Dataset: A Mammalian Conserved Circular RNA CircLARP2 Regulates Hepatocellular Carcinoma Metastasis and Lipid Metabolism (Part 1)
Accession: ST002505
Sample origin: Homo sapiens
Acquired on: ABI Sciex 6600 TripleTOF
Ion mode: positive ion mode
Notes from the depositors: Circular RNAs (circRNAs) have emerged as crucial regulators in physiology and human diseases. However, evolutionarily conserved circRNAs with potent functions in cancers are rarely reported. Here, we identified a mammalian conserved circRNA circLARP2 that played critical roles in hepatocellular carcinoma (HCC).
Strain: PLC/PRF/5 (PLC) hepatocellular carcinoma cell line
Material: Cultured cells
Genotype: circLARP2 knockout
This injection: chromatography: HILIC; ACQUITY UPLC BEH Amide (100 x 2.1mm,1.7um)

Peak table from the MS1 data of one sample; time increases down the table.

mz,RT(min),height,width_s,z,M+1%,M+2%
207.123,0.09,3.3e3,27,-,-,-
307.094,0.19,3.1e3,4,1,24,-
668.072,0.33,6.0e3,5,1,46,14
666.055,0.33,2.5e3,4,-,-,-
491.292,0.35,1.3e4,3,1,32,6
694.135,0.36,4.8e3,3,1,51,15
353.045,0.38,3.1e3,3,1,23,-
232.985,0.38,2.8e3,3,-,-,-
355.063,0.39,1.6e4,3,-,-,-
369.351,0.39,7.6e3,2,1,26,-
419.234,0.40,1.1e4,3,1,30,-
492.324,0.40,6.5e3,2,1,30,-
520.352,0.40,5.7e3,3,-,-,-
311.124,0.40,3.0e3,4,-,-,-
497.278,0.40,2.8e3,4,-,-,-
297.239,0.40,2.5e3,4,-,-,-
319.283,0.41,7.6e3,2,-,-,-
421.222,0.41,5.9e3,2,-,-,-
363.169,0.41,5.7e3,4,-,-,-
341.267,0.41,3.4e3,2,-,-,-
443.201,0.41,2.7e3,2,-,-,-
391.342,0.42,3.8e3,3,-,-,-
431.231,0.42,3.6e3,2,-,-,-
504.321,0.42,3.3e3,3,-,-,-
408.368,0.42,2.8e3,3,-,-,-
371.161,0.42,2.2e3,3,-,-,-
363.308,0.43,7.2e3,3,-,-,-
380.337,0.43,3.9e3,3,1,25,-
259.168,0.45,1.1e4,9,-,-,-
1194.815,0.45,7.3e3,3,1,93,-
731.408,0.45,4.3e3,3,-,-,-
773.350,0.45,4.2e3,3,-,-,-
619.284,0.45,3.1e3,3,-,-,-
223.062,0.46,1.6e4,4,-,-,-
822.478,0.46,1.4e4,4,1,39,23
723.513,0.46,1.2e4,3,1,36,-
281.049,0.46,1.1e4,3,1,24,-
661.383,0.46,1.1e4,3,1,61,-
415.033,0.46,1.0e4,5,-,-,-
740.542,0.46,9.8e3,3,-,-,-
768.573,0.46,8.4e3,3,1,51,-
355.069,0.46,8.0e3,5,-,-,-
371.102,0.46,6.3e3,4,-,-,-
424.363,0.46,6.1e3,3,-,-,-
751.548,0.46,5.8e3,3,1,75,-
624.410,0.46,5.7e3,3,-,-,-
689.199,0.46,5.3e3,3,-,-,-
519.134,0.46,5.2e3,3,-,-,-
462.143,0.46,4.7e3,3,-,-,-
427.338,0.46,4.6e3,3,-,-,-
721.499,0.46,4.4e3,5,-,-,-
224.063,0.46,4.4e3,3,-,-,-
297.080,0.46,4.2e3,3,-,-,-
407.334,0.46,4.0e3,3,-,-,-
687.440,0.46,3.5e3,3,-,-,-
722.501,0.46,3.4e3,3,-,-,-
471.231,0.46,2.8e3,5,-,-,-
415.041,0.47,1.9e4,4,-,-,-
457.282,0.47,1.7e4,2,-,-,-
167.032,0.47,1.6e4,3,-,-,-
487.328,0.47,1.5e4,3,-,-,-
806.498,0.47,1.3e4,3,-,-,-
417.037,0.47,1.1e4,3,-,-,-
261.148,0.47,8.7e3,3,-,-,-
218.497,0.47,6.0e3,4,-,-,-
368.348,0.47,4.8e3,3,-,-,-
654.329,0.47,3.9e3,6,-,-,-
394.345,0.47,3.6e3,3,-,-,-
579.531,0.47,3.2e3,5,-,-,-
327.075,0.47,2.3e3,10,-,-,-
301.139,0.48,1.5e4,3,-,-,-
362.971,0.48,1.3e4,2,-,-,-
389.265,0.48,1.1e4,2,-,-,-
253.976,0.48,1.1e4,4,-,-,-
121.029,0.48,1.0e4,3,-,-,-
210.955,0.48,8.4e3,4,-,-,-
429.256,0.48,7.3e3,2,-,-,-
116.051,0.48,7.1e3,6,-,-,-
368.388,0.48,6.9e3,4,-,-,-
223.064,0.48,6.9e3,4,-,-,-
625.534,0.48,6.0e3,4,-,-,-
341.016,0.48,4.7e3,3,-,-,-
484.468,0.49,1.4e4,3,-,-,-
363.280,0.49,1.2e4,2,-,-,-
526.515,0.49,1.1e4,4,-,-,-
179.105,0.49,7.9e3,2,-,-,-
514.508,0.49,5.8e3,4,-,-,-
235.168,0.49,4.5e3,8,-,-,-
236.161,0.50,1.8e4,3,-,-,-
266.171,0.50,1.4e4,3,-,-,-
135.116,0.50,1.0e4,5,-,-,-
434.312,0.50,8.6e3,3,-,-,-
456.439,0.50,8.0e3,3,-,-,-
395.360,0.50,7.9e3,3,-,-,-
212.170,0.50,7.8e3,6,-,-,-
224.163,0.50,7.8e3,3,-,-,-
238.215,0.50,7.5e3,4,-,-,-
237.182,0.50,7.2e3,4,-,-,-
163.112,0.50,6.5e3,5,-,-,-
596.594,0.50,6.4e3,5,1,54,-
270.275,0.50,5.5e3,6,-,-,-
324.324,0.50,5.0e3,4,-,-,-
304.262,0.50,2.8e3,5,-,-,-
171.101,0.51,2.0e4,3,-,-,-
189.111,0.51,1.7e4,3,-,-,-
95.085,0.51,1.5e4,4,-,-,-
424.279,0.51,1.4e4,4,-,-,-
149.094,0.51,1.1e4,3,-,-,-
125.095,0.51,1.1e4,4,-,-,-
147.116,0.51,1.1e4,4,-,-,-
170.153,0.51,1.0e4,4,-,-,-
142.122,0.51,9.9e3,4,-,-,-
184.170,0.51,9.2e3,4,-,-,-
214.179,0.51,7.8e3,5,-,-,-
91.053,0.51,7.2e3,5,-,-,-
362.300,0.51,7.1e3,4,-,-,-
131.084,0.51,6.6e3,4,-,-,-
530.343,0.51,6.3e3,4,-,-,-
449.346,0.51,5.7e3,4,-,-,-
156.138,0.51,5.5e3,4,-,-,-
119.085,0.51,5.1e3,6,-,-,-
105.069,0.51,4.2e3,4,-,-,-
701.402,0.51,4.1e3,4,-,-,-
367.333,0.51,3.5e3,5,-,-,-
177.162,0.51,3.2e3,4,-,-,-
123.115,0.53,1.4e4,4,-,-,-
137.132,0.53,1.4e4,3,-,-,-
151.147,0.53,1.2e4,4,-,-,-
312.323,0.53,1.0e4,4,-,-,-
153.089,0.53,1.0e4,4,-,-,-
81.069,0.53,8.7e3,4,-,-,-
165.163,0.53,7.7e3,4,-,-,-
111.115,0.53,7.1e3,4,-,-,-
438.374,0.53,6.9e3,6,-,-,-
179.179,0.53,4.8e3,4,-,-,-
111.081,0.53,4.6e3,4,-,-,-
77.039,0.53,4.1e3,5,-,-,-
161.131,0.53,3.9e3,6,-,-,-
245.224,0.54,1.7e4,4,-,-,-
390.318,0.54,1.3e4,2,-,-,-
326.303,0.54,8.4e3,4,-,-,-
135.079,0.54,6.3e3,4,-,-,-
97.100,0.54,5.5e3,3,-,-,-
317.283,0.54,4.8e3,4,-,-,-
482.403,0.55,1.6e4,4,-,-,-
308.293,0.55,1.5e4,4,-,-,-
496.418,0.55,1.2e4,2,-,-,-
316.282,0.55,1.2e4,3,-,-,-
350.307,0.55,1.1e4,4,-,-,-
320.254,0.55,8.8e3,3,-,-,-
263.183,0.55,7.1e3,4,-,-,-
469.387,0.55,6.8e3,3,-,-,-
242.210,0.56,1.5e4,4,-,-,-
207.157,0.56,1.4e4,3,-,-,-
385.270,0.56,1.4e4,2,-,-,-
276.231,0.56,1.2e4,4,-,-,-
310.233,0.56,1.2e4,2,-,-,-
311.254,0.56,1.1e4,6,-,-,-
226.215,0.56,1.0e4,5,-,-,-
344.313,0.56,9.4e3,5,-,-,-
130.063,0.56,8.9e3,3,-,-,-
243.211,0.56,6.2e3,3,-,-,-
111.093,0.56,4.7e3,4,-,-,-
133.087,0.56,4.1e3,2,-,-,-
240.194,0.56,4.0e3,5,-,-,-
194.113,0.56,4.0e3,6,-,-,-
195.137,0.56,3.0e3,6,-,-,-
680.483,0.56,2.4e3,10,-,-,-
776.569,0.57,9.6e3,3,-,-,-
372.345,0.57,9.1e3,3,-,-,-
186.147,0.57,5.6e3,4,-,-,-
199.168,0.57,5.4e3,6,-,-,-
558.436,0.57,4.8e3,2,-,-,-
742.568,0.59,1.8e4,3,1,44,-
811.597,0.59,9.6e3,3,-,-,-
800.609,0.59,7.8e3,3,1,51,-
815.629,0.59,7.3e3,3,-,-,-
778.531,0.59,5.9e3,3,-,-,-
758.214,0.59,5.1e3,4,-,-,-
813.613,0.59,5.0e3,3,-,-,-
604.531,0.59,3.1e3,7,-,-,-
838.626,0.59,2.8e3,3,-,-,-
724.518,0.60,6.5e3,4,-,-,-
721.554,0.60,6.4e3,3,-,-,-
750.537,0.60,5.6e3,4,-,-,-
749.582,0.60,4.9e3,3,-,-,-
740.548,0.60,4.4e3,5,-,-,-
730.265,0.60,4.4e3,2,-,-,-
752.512,0.60,4.1e3,4,-,-,-
599.502,0.60,3.8e3,3,-,-,-
607.504,0.60,2.7e3,3,-,-,-
490.321,0.60,2.3e3,5,-,-,-
513.531,0.61,1.1e4,3,-,-,-
575.500,0.61,5.8e3,7,-,-,-
245.137,0.61,5.1e3,5,-,-,-
693.518,0.61,4.0e3,3,-,-,-
798.528,0.61,3.6e3,7,1,80,-
623.497,0.61,3.5e3,3,-,-,-
398.432,0.61,3.4e3,3,-,-,-
311.203,0.61,2.5e3,5,-,-,-
502.497,0.61,2.4e3,4,-,-,-
314.217,0.61,2.4e3,7,-,-,-
627.530,0.61,2.3e3,7,-,-,-
390.355,0.62,1.0e4,3,-,-,-
223.152,0.62,9.2e3,7,-,-,-
267.178,0.62,7.8e3,6,1,25,-
486.507,0.62,5.6e3,3,-,-,-
457.473,0.62,4.9e3,3,-,-,-
171.138,0.62,4.6e3,3,-,-,-
577.513,0.62,3.9e3,7,-,-,-
501.499,0.62,3.5e3,4,-,-,-
557.558,0.62,3.1e3,3,-,-,-
134.062,0.62,2.8e3,4,-,-,-
402.264,0.62,2.6e3,5,-,-,-
291.273,0.63,1.4e4,5,-,-,-
303.174,0.63,9.4e3,5,-,-,-
676.449,0.63,6.0e3,3,1,57,-
324.285,0.63,5.0e3,2,-,-,-
388.393,0.63,4.6e3,3,-,-,-
301.369,0.63,4.4e3,4,-,-,-
160.042,0.63,4.2e3,9,-,-,-
418.382,0.63,3.6e3,3,-,-,-
650.435,0.64,1.8e4,4,-,-,-
550.345,0.64,8.3e3,4,-,-,-
312.362,0.64,6.8e3,3,-,-,-
253.162,0.64,3.9e3,9,-,-,-
209.139,0.64,3.1e3,4,-,-,-
622.400,0.64,2.7e3,5,-,-,-
146.117,0.64,2.4e3,12,-,-,-
648.418,0.64,2.4e3,3,-,-,-
725.547,0.65,1.7e4,3,1,24,-
675.537,0.65,1.3e4,3,1,44,26
334.293,0.65,1.3e4,3,1,17,-
689.554,0.65,1.2e4,3,1,53,-
273.426,0.65,1.1e4,3,-,-,-
296.252,0.65,7.7e3,7,-,-,-
389.113,0.65,6.7e3,4,-,-,-
262.237,0.65,6.5e3,5,-,-,-
676.443,0.65,6.3e3,5,1,55,-
652.409,0.65,5.2e3,3,-,-,-
524.328,0.65,4.9e3,2,-,-,-
564.354,0.65,4.7e3,9,1,39,-
270.313,0.65,4.6e3,11,-,-,-
741.526,0.65,4.3e3,5,1,73,-
490.452,0.65,4.0e3,4,-,-,-
242.281,0.65,3.9e3,6,-,-,-
286.310,0.65,3.4e3,3,-,-,-
813.680,0.65,2.6e3,4,-,-,-
740.463,0.65,2.5e3,4,-,-,-
680.474,0.65,2.4e3,8,1,47,-
522.313,0.65,2.3e3,3,-,-,-
608.388,0.66,8.0e3,7,1,21,-
520.330,0.66,5.7e3,13,-,-,-
381.298,0.66,5.2e3,7,-,-,-
485.283,0.66,4.3e3,5,-,-,-
312.327,0.66,4.2e3,16,-,-,-
696.431,0.66,3.9e3,3,-,-,-
281.293,0.66,3.5e3,5,-,-,-
568.566,0.66,3.2e3,2,-,-,-
267.127,0.66,3.0e3,6,-,-,-
139.112,0.66,2.5e3,15,-,-,-
125.094,0.66,2.4e3,5,-,-,-
801.549,0.68,5.6e3,5,-,-,-
244.190,0.68,5.4e3,9,-,-,-
540.540,0.68,3.5e3,5,-,-,-
332.290,0.68,2.7e3,7,-,-,-
322.318,0.68,2.4e3,5,-,-,-
259.148,0.68,2.4e3,11,-,-,-
254.247,0.68,2.4e3,8,-,-,-
413.267,0.68,2.2e3,8,-,-,-
415.339,0.69,1.4e4,7,1,27,-
387.308,0.69,1.2e4,7,1,37,-
336.325,0.69,7.2e3,9,-,-,-
310.308,0.69,6.8e3,12,-,-,-
237.171,0.69,5.7e3,9,-,-,-
239.236,0.69,5.3e3,11,-,-,-
427.301,0.69,4.2e3,8,-,-,-
279.155,0.69,4.1e3,6,-,-,-
312.322,0.69,3.5e3,7,-,-,-
614.479,0.69,3.5e3,7,-,-,-
249.258,0.69,3.3e3,7,-,-,-
193.157,0.69,3.1e3,13,-,-,-
343.306,0.69,3.1e3,9,-,-,-
600.466,0.69,2.9e3,6,-,-,-
207.159,0.69,2.7e3,5,-,-,-
221.227,0.69,2.7e3,3,-,-,-
137.132,0.69,2.7e3,10,-,-,-
202.085,0.70,1.5e4,7,-,-,-
356.065,0.70,1.1e4,9,-,-,-
321.312,0.70,4.9e3,14,-,-,-
455.332,0.70,4.9e3,9,-,-,-
156.135,0.70,4.2e3,5,-,-,-
295.208,0.70,4.2e3,9,-,-,-
285.279,0.70,3.2e3,5,-,-,-
230.247,0.70,3.2e3,15,-,-,-
473.312,0.70,3.1e3,8,-,-,-
189.111,0.70,3.0e3,7,-,-,-
60.044,0.70,3.0e3,15,-,-,-
211.168,0.71,2.9e3,11,-,-,-
658.506,0.71,2.7e3,7,-,-,-
127.038,0.71,2.5e3,12,-,-,-
536.165,0.71,2.5e3,9,-,-,-
476.301,0.72,7.6e3,9,1,34,-
100.075,0.72,3.5e3,18,-,-,-
201.160,0.72,2.8e3,5,-,-,-
644.490,0.72,2.5e3,5,-,-,-
314.340,0.73,3.2e3,12,-,-,-
107.048,0.74,9.8e3,14,-,-,-
432.278,0.74,8.8e3,11,1,24,-
340.352,0.74,4.0e3,7,-,-,-
279.158,0.74,3.6e3,17,-,-,-
72.044,0.74,3.2e3,20,-,-,-
334.293,0.74,2.8e3,8,-,-,-
257.246,0.74,2.5e3,10,-,-,-
177.111,0.74,2.3e3,5,-,-,-
130.064,0.75,1.7e4,96,1,14,-
196.095,0.75,1.6e4,3,1,13,-
281.195,0.75,7.4e3,4,-,-,-
136.074,0.75,6.7e3,5,-,-,-
137.060,0.75,5.8e3,4,-,-,-
147.101,0.75,3.0e3,6,-,-,-
688.510,0.75,2.6e3,5,-,-,-
114.090,0.77,2.0e4,11,-,-,-
357.354,0.77,1.3e4,7,-,-,-
179.070,0.77,7.0e3,5,-,-,-
253.165,0.77,4.1e3,10,-,-,-
172.094,0.77,3.6e3,8,-,-,-
237.167,0.77,2.8e3,8,-,-,-
298.272,0.77,2.7e3,7,-,-,-
285.275,0.77,2.5e3,11,-,-,-
102.055,0.78,1.4e4,7,-,-,-
124.086,0.79,7.4e3,27,-,-,-
257.220,0.80,5.7e3,3,-,-,-
171.137,0.80,4.7e3,5,-,-,-
296.256,0.80,3.4e3,16,-,-,-
402.389,0.80,2.4e3,7,-,-,-
485.284,0.80,2.3e3,5,-,-,-
371.225,0.81,5.6e3,15,-,-,-
476.304,0.81,5.6e3,15,-,-,-
315.110,0.81,3.4e3,6,-,-,-
88.076,0.81,2.4e3,13,-,-,-
325.247,0.82,1.7e4,3,1,19,-
267.178,0.82,7.2e3,6,-,-,-
233.171,0.82,4.9e3,32,-,-,-
104.070,0.82,4.8e3,8,-,-,-
177.114,0.82,2.3e3,4,-,-,-
175.085,0.83,9.2e3,55,1,16,-
209.137,0.83,6.2e3,11,-,-,-
372.347,0.83,3.5e3,4,-,-,-
393.286,0.83,2.8e3,5,-,-,-
335.104,0.83,2.5e3,10,-,-,-
311.232,0.84,3.4e3,6,-,-,-
306.262,0.84,3.0e3,12,-,-,-
84.043,0.86,7.6e3,8,-,-,-
86.059,0.86,5.1e3,5,-,-,-
132.044,0.86,4.0e3,21,-,-,-
231.120,0.86,3.6e3,9,-,-,-
357.064,0.86,3.1e3,5,-,-,-
344.310,0.86,2.6e3,4,-,-,-
263.235,0.86,2.5e3,5,-,-,-
150.054,0.87,8.1e3,11,-,-,-
377.264,0.87,2.8e3,4,-,-,-
221.089,0.88,3.5e3,17,-,-,-
244.263,0.88,2.4e3,11,-,-,-
262.241,0.89,9.0e3,5,1,25,-
90.054,0.89,6.1e3,6,-,-,-
233.148,0.89,3.3e3,7,-,-,-
389.255,0.89,2.8e3,7,-,-,-
63.998,0.90,8.8e3,7,-,-,-
291.272,0.90,4.5e3,9,-,-,-
111.055,0.90,4.0e3,5,-,-,-
387.268,0.90,2.3e3,9,-,-,-
253.161,0.91,6.0e3,6,1,12,-
158.059,0.91,4.0e3,13,-,-,-
339.288,0.91,3.5e3,21,-,-,-
132.042,0.91,3.5e3,7,-,-,-
390.356,0.91,3.3e3,17,-,-,-
357.058,0.92,3.7e3,5,-,-,-
704.521,0.92,3.7e3,3,-,-,-
284.291,0.92,3.4e3,7,-,-,-
233.146,0.92,2.4e3,5,-,-,-
158.079,0.93,2.9e3,10,-,-,-
256.177,0.93,2.4e3,5,-,-,-
231.096,0.94,4.9e3,9,1,19,-
353.047,0.96,3.4e3,17,-,-,-
242.284,0.96,3.3e3,22,-,-,-
277.278,0.96,2.9e3,5,-,-,-
283.286,0.96,2.6e3,7,-,-,-
610.178,0.96,2.5e3,22,-,-,-
291.268,0.97,4.7e3,4,-,-,-
230.244,0.97,3.8e3,9,-,-,-
320.307,0.97,3.5e3,8,-,-,-
272.295,0.97,3.2e3,3,-,-,-
253.079,0.97,2.6e3,12,-,-,-
286.308,0.98,7.9e3,29,-,-,-
221.093,0.98,4.8e3,13,-,-,-
734.549,0.98,3.4e3,9,-,-,-
157.074,0.98,3.3e3,28,-,-,-
196.126,0.98,2.8e3,6,-,-,-
217.103,0.99,9.7e3,12,-,-,-
